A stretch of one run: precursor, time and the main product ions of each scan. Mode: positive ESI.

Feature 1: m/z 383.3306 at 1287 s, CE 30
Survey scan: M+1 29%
strong (>30%): 383.3278
medium (5-30%): 119.1393 97.6089 77.7616 56.4907 52.5440

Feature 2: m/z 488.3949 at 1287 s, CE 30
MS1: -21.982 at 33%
strong (>30%): 434.4472 353.1525 102.1278 88.1120

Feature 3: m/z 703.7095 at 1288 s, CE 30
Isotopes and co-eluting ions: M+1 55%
strong (>30%): 156.5547 133.0862 108.7894 89.0595

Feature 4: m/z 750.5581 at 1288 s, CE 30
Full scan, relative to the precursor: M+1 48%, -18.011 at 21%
strong (>30%): 88.1119
weak (<5%): 366.4718 244.3227 223.4230 156.0180 95.4321

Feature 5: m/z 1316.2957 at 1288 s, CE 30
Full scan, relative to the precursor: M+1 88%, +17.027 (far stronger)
strong (>30%): 369.3518
medium (5-30%): 298.1971 257.2259 175.1491 161.1339 149.1330 147.1165

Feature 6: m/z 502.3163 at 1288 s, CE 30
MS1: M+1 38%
strong (>30%): 88.1120
medium (5-30%): 276.6187 228.2995 197.4786 133.4125 102.1273 64.9130 58.2702 57.5744 56.3044

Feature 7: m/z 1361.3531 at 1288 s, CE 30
strong (>30%): 1249.7980 960.5660 302.8015 193.9582

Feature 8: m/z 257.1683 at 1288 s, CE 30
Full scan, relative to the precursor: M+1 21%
strong (>30%): 257.1670
medium (5-30%): 175.0902

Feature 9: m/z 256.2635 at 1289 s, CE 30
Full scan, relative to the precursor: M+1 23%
strong (>30%): 256.2633
medium (5-30%): 194.0086 172.1221 77.8976

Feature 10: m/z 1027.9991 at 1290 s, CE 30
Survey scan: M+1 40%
strong (>30%): 796.8325 450.9434 369.3526 161.1330 121.1012

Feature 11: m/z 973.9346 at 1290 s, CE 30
strong (>30%): 102.1277
medium (5-30%): 946.2944 861.3142 775.2554 535.2100 385.2556 296.9691 154.2016

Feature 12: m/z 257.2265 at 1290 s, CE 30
strong (>30%): 217.8623 175.0898 120.0438 58.8891

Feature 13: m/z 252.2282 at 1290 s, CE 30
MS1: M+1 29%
strong (>30%): 102.1276
medium (5-30%): 88.1120
weak (<5%): 214.0838 55.0215

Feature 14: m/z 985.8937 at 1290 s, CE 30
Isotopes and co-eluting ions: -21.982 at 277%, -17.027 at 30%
strong (>30%): 941.0909 662.6280 295.8876

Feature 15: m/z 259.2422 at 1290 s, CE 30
strong (>30%): 90.9397 84.7777 77.7564 69.5681 66.0107

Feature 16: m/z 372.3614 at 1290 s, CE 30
strong (>30%): 209.7677 164.8398 102.1276 88.1119

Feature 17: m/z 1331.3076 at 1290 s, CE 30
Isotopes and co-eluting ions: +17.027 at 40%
strong (>30%): 546.7783 369.3531 317.0698 301.3203

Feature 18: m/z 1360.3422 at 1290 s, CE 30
strong (>30%): 775.1546 770.4910 377.7511 152.4008

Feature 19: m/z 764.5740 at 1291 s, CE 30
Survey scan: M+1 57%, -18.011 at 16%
strong (>30%): 102.1275
weak (<5%): 228.2985

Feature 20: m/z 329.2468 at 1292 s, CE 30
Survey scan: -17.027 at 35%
strong (>30%): 102.1275
medium (5-30%): 88.1117 85.2981 60.0664

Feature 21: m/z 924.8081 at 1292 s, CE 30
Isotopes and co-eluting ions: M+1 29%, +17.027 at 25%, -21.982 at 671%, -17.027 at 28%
strong (>30%): 924.8079
medium (5-30%): 445.4062

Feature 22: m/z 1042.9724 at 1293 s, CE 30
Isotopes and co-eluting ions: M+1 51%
strong (>30%): 210.5835 204.7320 128.6165

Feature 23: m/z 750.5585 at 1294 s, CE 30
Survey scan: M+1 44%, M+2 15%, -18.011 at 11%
strong (>30%): 88.1119
weak (<5%): 366.8048

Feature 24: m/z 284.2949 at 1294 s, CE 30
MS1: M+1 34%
strong (>30%): 284.2944
medium (5-30%): 188.5068 139.6741 95.3317 57.3301 54.0990

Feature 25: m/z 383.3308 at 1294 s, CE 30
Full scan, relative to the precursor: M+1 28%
strong (>30%): 383.3288
medium (5-30%): 336.4414 261.5027 200.6703 160.4851 121.8318 104.2002 91.5815 64.0473 59.6067

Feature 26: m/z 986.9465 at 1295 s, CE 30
strong (>30%): 199.3505 186.7320 134.1377 123.1167

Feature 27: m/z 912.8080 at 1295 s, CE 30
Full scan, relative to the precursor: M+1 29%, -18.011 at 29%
strong (>30%): 856.3833 831.7761 775.2271 564.7153 393.4751 196.2240 106.9504

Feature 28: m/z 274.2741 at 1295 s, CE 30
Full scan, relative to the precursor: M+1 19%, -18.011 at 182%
strong (>30%): 274.2740
medium (5-30%): 240.6791 86.7538 67.3074 56.5299

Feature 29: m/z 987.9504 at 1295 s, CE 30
strong (>30%): 807.8748 664.2829 145.8138

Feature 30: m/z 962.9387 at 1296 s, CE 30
strong (>30%): 661.6320 607.3514 601.4133 516.2944 509.3339 102.1276

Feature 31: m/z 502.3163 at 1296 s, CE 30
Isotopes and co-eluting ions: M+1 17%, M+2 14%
strong (>30%): 88.1118
medium (5-30%): 314.3532 130.9351 101.0125

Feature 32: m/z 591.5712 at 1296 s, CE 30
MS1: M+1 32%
strong (>30%): 85.1012 71.0857
medium (5-30%): 521.8173 83.0853

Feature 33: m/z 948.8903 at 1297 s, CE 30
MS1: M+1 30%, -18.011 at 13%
strong (>30%): 664.6287 649.6023 634.5778 359.7045 214.0893

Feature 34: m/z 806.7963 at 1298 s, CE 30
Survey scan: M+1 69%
strong (>30%): 252.1433 240.1822 217.0910 170.6078

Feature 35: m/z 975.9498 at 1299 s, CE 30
strong (>30%): 661.6019 454.1534 109.1013 102.1279

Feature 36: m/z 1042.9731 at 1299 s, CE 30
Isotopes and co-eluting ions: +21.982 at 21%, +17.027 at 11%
strong (>30%): 570.2040 216.6956 167.9552

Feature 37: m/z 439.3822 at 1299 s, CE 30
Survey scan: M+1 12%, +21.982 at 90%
strong (>30%): 162.8349 102.1271 89.0598 62.9455

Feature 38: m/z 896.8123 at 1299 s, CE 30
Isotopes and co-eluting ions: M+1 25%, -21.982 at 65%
strong (>30%): 896.8105
medium (5-30%): 773.1648 752.7043 299.2457

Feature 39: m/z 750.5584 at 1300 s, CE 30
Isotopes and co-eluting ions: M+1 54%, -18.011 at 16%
strong (>30%): 88.1119
weak (<5%): 557.8773 444.6014 301.7650 139.7023

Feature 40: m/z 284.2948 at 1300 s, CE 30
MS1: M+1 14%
strong (>30%): 284.2947
medium (5-30%): 107.0072 89.8635 76.0997

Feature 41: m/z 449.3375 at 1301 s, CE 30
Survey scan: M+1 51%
strong (>30%): 167.0882 59.0603
medium (5-30%): 306.1692 197.7632

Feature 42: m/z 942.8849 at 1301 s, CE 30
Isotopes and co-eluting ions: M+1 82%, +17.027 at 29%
strong (>30%): 369.4443 237.2433 222.3495 203.5672 126.5217

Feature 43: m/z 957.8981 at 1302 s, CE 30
strong (>30%): 539.0698 302.1903 168.3848 106.4565 100.4639

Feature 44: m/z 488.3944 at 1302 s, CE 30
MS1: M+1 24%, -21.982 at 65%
strong (>30%): 470.1093 195.1624 133.1205 104.9421 102.1275 94.9588 88.1117

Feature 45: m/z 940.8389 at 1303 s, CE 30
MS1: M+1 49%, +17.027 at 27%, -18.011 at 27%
strong (>30%): 940.8365
medium (5-30%): 228.1960 175.1694 173.7856

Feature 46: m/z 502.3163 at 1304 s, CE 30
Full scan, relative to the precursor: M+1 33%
strong (>30%): 88.1119
medium (5-30%): 308.7662 209.9064 137.9696 59.0648

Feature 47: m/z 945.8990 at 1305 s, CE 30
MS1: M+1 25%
strong (>30%): 150.9865 150.9718 118.3803

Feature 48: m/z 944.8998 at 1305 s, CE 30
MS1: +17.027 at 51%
strong (>30%): 631.5691 265.3090 180.0155 117.0175

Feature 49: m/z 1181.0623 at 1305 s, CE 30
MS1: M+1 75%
strong (>30%): 420.2272 137.1750 130.5272

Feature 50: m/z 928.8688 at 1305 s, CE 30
strong (>30%): 928.8577 430.6555

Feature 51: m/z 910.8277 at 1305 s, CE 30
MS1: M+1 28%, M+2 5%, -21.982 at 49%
strong (>30%): 910.8260
medium (5-30%): 608.5750 245.1152 149.0156
weak (<5%): 158.1900

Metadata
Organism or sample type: Caenorhabditis elegans
Acquired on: Thermo Orbitrap ID-X Tribrid
Medium: NGM plates with OP50, 51 mM NaCl
Method: positive mode lipidomics, C18
Genotype: osm-8(dr170) mutant
Material: whole worms (day 1 adults)
Time: day 1 adult
Run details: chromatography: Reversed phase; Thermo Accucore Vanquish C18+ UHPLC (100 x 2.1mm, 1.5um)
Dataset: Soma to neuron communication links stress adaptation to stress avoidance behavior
